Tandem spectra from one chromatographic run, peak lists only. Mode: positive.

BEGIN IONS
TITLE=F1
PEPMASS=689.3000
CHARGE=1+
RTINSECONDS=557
633.2343 100
577.1710 76
389.1465 60
632.2394 26
689.2978 23
333.0836 21
576.1766 21
388.1529 16
200.9893 15
521.1086 14
387.1495 11
198.9924 8
575.1743 6
331.0863 5
332.0896 5
520.1136 4
631.2346 3
239.0472 3
147.1170 2
245.0942 2
519.1106 2
199.9958 1
189.1639 1
277.0206 1
189.0310 1
END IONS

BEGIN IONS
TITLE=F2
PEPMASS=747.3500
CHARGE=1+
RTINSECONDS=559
730.4445 100
687.2474 90
729.4274 55
688.3792 41
711.1091 28
689.2278 18
547.9705 15
594.5461 13
705.0269 12
617.7038 9
407.0875 9
631.5258 9
728.2493 9
624.9396 8
525.7961 7
613.7161 7
708.5409 7
675.0427 7
555.4398 6
241.1308 6
707.7966 6
703.5683 6
273.1715 6
413.2565 6
421.6824 6
281.0867 6
398.1830 6
391.1786 5
END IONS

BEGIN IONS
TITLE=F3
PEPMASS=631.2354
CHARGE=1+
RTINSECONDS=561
575.1735 100
331.0864 95
387.1495 27
631.2363 26
519.1106 26
198.9925 12
239.0471 4
275.0240 4
245.0940 2
189.0312 2
463.0486 1
147.1165 1
END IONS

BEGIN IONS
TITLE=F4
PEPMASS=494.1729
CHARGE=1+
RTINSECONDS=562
477.3066 100
476.3191 47
445.0536 43
475.3604 16
434.0845 13
459.3394 10
458.2833 9
435.2012 9
436.2281 9
433.2472 8
450.1385 8
285.3063 7
299.2129 6
293.1168 5
462.3969 5
294.3051 4
437.1550 4
209.1601 4
449.3853 4
286.2185 4
378.2686 4
295.1576 4
406.1646 3
320.0459 3
418.1796 3
191.1772 3
379.6943 3
393.2261 3
END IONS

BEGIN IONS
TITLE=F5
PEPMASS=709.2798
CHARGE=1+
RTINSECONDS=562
709.2803 100
651.3211 22
463.1656 1
659.2853 1
END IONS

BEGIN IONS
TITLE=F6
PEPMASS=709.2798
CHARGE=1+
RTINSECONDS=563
651.3354 100
659.2882 12
652.3328 11
691.2945 6
END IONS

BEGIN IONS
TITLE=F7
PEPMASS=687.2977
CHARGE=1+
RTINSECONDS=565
631.2359 100
575.1732 82
387.1492 69
331.0862 28
198.9924 22
687.2986 22
519.1102 16
239.0472 3
147.1171 2
245.0938 2
275.0243 1
189.1639 1
END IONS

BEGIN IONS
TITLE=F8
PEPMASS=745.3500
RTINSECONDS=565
727.5074 100
685.4977 44
728.4461 36
686.6554 23
660.3367 18
709.4973 16
726.2108 14
701.4537 12
657.5671 11
684.6526 10
687.7176 10
572.4526 9
668.8856 9
615.4643 9
663.4709 8
649.4740 8
652.0076 7
643.3675 7
490.3057 7
659.3301 7
713.5696 6
365.2528 6
425.5200 6
717.4613 6
625.3561 5
557.1035 5
334.2516 5
472.8447 5
END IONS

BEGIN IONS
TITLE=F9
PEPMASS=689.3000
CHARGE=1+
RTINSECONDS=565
633.2342 100
577.1708 95
389.1462 76
333.0836 34
200.9893 27
521.1085 21
689.2974 20
576.1767 17
632.2388 15
388.1525 15
387.1502 10
198.9926 8
331.0864 5
332.0894 5
239.0471 4
184.0735 4
520.1143 4
147.1171 3
575.1696 3
631.2311 2
199.9963 2
277.0216 2
245.0943 2
189.1648 2
519.1078 2
189.0316 2
653.3275 1
END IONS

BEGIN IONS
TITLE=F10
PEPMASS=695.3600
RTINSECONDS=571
184.0734 100
185.0771 11
465.0847 5
92.9890 4
267.7129 4
151.0804 4
141.0710 4
239.2586 4
650.3870 4
END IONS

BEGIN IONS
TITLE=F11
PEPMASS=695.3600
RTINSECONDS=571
184.1494 100
677.3374 75
637.1688 40
635.3516 32
610.2506 28
185.0464 22
686.8857 19
457.1513 19
678.4804 15
651.3126 15
507.2711 14
535.3303 14
664.8893 14
649.4746 13
639.4150 13
496.8437 12
665.7873 11
642.5002 11
493.3702 10
264.9977 10
660.5836 10
577.3133 9
659.1651 9
583.5654 9
663.6617 9
683.8505 8
573.1954 8
513.3154 8
END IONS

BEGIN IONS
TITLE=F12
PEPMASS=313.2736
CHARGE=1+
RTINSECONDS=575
257.2392 100
239.2230 82
95.0686 33
109.1098 31
81.0670 29
83.1100 27
123.0981 26
97.0906 20
137.1165 17
295.1818 15
221.1893 14
85.1166 12
151.1649 8
125.1129 8
111.0853 7
165.2153 6
139.1684 5
67.0943 4
267.1928 4
103.1432 4
281.2116 3
253.2715 3
183.1094 3
187.1407 3
57.0837 2
271.2692 2
181.1691 2
215.2144 2
END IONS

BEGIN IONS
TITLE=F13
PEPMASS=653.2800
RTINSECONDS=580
597.2207 100
653.2812 73
541.1580 35
369.1832 31
329.0976 9
447.1703 9
409.0640 7
385.1603 4
181.0265 3
621.3118 2
485.0947 2
99.0262 1
465.1259 1
353.0013 1
END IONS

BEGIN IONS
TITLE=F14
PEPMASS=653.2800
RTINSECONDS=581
597.2669 100
369.1806 41
447.1818 11
541.1656 9
385.1892 3
329.1041 3
621.3022 1
END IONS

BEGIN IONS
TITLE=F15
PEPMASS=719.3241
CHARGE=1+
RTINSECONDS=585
419.1755 100
245.0942 17
241.0630 10
189.0314 8
363.1129 5
277.0394 3
719.3241 2
333.1022 2
231.0189 1
119.0260 1
301.1571 1
663.2620 1
END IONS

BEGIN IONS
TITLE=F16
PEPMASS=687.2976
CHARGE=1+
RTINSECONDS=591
631.2366 100
575.1740 78
387.1497 66
331.0867 24
687.2997 23
198.9926 19
519.1111 14
239.0474 2
275.0240 2
147.1173 2
245.0945 2
189.1641 1
END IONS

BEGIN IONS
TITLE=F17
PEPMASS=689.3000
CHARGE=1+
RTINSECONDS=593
633.2346 100
577.1713 90
389.1469 72
333.0839 29
200.9894 24
689.2979 20
521.1086 18
576.1769 17
632.2398 17
388.1531 15
387.1497 11
198.9926 9
331.0865 6
332.0899 6
575.1750 4
239.0471 4
520.1144 4
147.1171 3
245.0943 2
277.0209 2
199.9959 2
631.2314 2
189.1642 2
519.1115 2
189.0314 1
465.0443 1
END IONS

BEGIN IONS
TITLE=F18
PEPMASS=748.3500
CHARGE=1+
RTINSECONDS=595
633.2338 100
689.2976 63
634.2355 50
690.2983 39
577.1684 37
389.1459 30
578.1733 12
632.2289 11
688.2982 9
576.1710 8
511.8263 6
161.8951 6
540.5757 6
575.1822 6
206.2272 5
END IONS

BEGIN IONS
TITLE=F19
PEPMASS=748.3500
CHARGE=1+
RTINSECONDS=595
689.3754 100
690.3829 24
688.4474 18
739.1120 3
687.2947 2
739.7593 1
730.4370 1
END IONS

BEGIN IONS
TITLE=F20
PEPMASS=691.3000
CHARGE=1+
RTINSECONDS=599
634.2367 100
578.1736 94
635.2391 89
390.1496 71
579.1763 60
389.1461 52
200.9892 39
391.1523 29
334.0866 29
333.0834 29
577.1704 25
691.3031 21
522.1111 20
633.2335 12
523.1131 8
335.0891 8
521.1081 8
201.9924 8
239.0469 4
388.1522 4
202.9939 3
240.0499 2
147.1170 2
387.1510 2
198.9925 2
277.0209 2
245.0933 2
189.0312 2
END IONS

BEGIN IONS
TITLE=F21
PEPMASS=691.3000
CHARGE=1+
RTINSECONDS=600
634.2718 100
635.1380 53
633.3619 15
578.1672 5
579.1440 3
390.1544 2
389.1600 2
691.3070 1
577.1539 1
END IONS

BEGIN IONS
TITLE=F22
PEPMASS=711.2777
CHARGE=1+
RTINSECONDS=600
710.4290 100
711.3336 92
END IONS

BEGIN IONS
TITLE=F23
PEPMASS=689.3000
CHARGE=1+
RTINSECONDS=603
633.2341 100
577.1707 79
389.1461 61
632.2391 26
689.2972 22
333.0833 21
576.1763 19
200.9892 17
388.1526 16
521.1077 15
387.1491 12
198.9921 7
575.1753 6
332.0896 6
331.0861 5
520.1123 4
239.0468 3
631.2332 3
147.1168 2
245.0940 2
277.0208 1
199.9957 1
189.1632 1
519.1180 1
END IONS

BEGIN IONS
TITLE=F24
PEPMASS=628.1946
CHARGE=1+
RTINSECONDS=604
371.1404 100
223.0921 45
445.0756 38
593.2326 37
611.4509 23
610.4529 14
355.2416 14
207.0565 9
543.4662 9
389.1154 6
415.0377 5
225.2412 4
241.0012 4
565.0762 4
618.7964 3
568.4305 3
584.4031 3
608.8228 3
588.7253 2
209.2471 2
612.8321 2
570.1953 2
542.2984 2
477.5417 2
446.4565 2
591.4090 2
469.2953 2
371.8793 2
END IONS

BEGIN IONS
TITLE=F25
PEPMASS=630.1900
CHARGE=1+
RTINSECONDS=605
373.1308 100
371.2018 62
595.0255 56
447.1337 46
613.4123 42
372.1279 42
612.4619 37
223.1233 36
225.1138 29
357.1483 25
570.3937 25
355.1340 21
599.9177 15
571.5842 14
545.2032 12
390.8402 9
224.1147 8
298.1681 8
356.0365 8
572.3149 7
422.3250 6
586.0574 5
326.3664 5
560.9576 5
592.5902 5
519.2441 5
210.0667 5
584.3605 5
END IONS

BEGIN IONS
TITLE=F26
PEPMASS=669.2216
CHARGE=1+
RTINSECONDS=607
613.2930 100
582.4322 32
660.2322 12
369.3532 11
652.3098 9
651.6386 8
446.9460 8
661.4894 7
608.5497 7
581.3066 6
611.4244 6
609.3073 6
445.2177 6
557.2094 6
409.4339 5
626.7487 5
365.4374 5
643.8654 5
511.1594 4
584.2815 4
597.0566 4
481.0242 4
631.5129 4
539.1840 4
653.8948 4
551.2793 3
381.2225 3
573.3606 3
END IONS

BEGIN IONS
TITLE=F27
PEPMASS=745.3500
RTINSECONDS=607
687.2789 100
727.5331 26
709.1946 8
685.2073 6
686.3179 6
728.5771 6
660.2690 4
719.8275 3
689.4590 2
710.4941 2
475.1932 2
625.5922 2
443.2526 2
703.0619 2
656.1537 2
597.8910 2
543.5316 2
383.1638 2
701.6296 2
469.2189 1
547.7681 1
699.4791 1
706.9657 1
643.2758 1
601.3963 1
688.3345 1
726.5129 1
385.2145 1
END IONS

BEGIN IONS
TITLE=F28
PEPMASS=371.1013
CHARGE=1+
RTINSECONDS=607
285.0100 100
266.9992 66
355.0702 58
281.0515 12
149.0449 8
299.0616 6
268.9794 4
339.0381 3
91.0569 2
223.0643 1
END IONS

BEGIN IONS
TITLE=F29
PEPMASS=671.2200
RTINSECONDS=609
653.3510 100
611.3572 73
613.1042 64
615.3156 55
654.5139 39
652.5224 34
557.2275 33
627.4124 33
586.2267 26
584.5682 25
547.6272 22
651.0880 21
383.2072 21
574.4552 20
635.2682 20
449.1204 19
485.4813 18
283.2186 17
589.0526 16
636.4708 16
633.1279 16
373.0482 15
367.2403 15
355.8803 15
329.7419 15
591.1318 14
323.1246 13
535.5116 13
END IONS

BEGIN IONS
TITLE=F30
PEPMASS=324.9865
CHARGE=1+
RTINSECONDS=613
307.2036 100
265.1469 35
283.2657 22
289.2831 19
293.1867 18
267.1135 17
165.2128 15
237.1424 15
279.2532 13
281.1882 13
185.2378 12
291.2923 12
209.0932 11
195.1179 10
166.9714 10
123.1190 10
115.0572 9
227.2842 9
225.1631 9
266.1921 8
139.1096 8
247.2697 7
241.2089 7
207.2042 7
169.1027 7
223.2386 6
211.1770 6
197.1895 6
END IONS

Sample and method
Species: Homo sapiens
Instrument: LTQ Velos ETD
Sample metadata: clinical group: reference population, no known metabolic disease; method: LC-MS/MS lipidomics, positive mode; material: cerebrospinal fluid
Project: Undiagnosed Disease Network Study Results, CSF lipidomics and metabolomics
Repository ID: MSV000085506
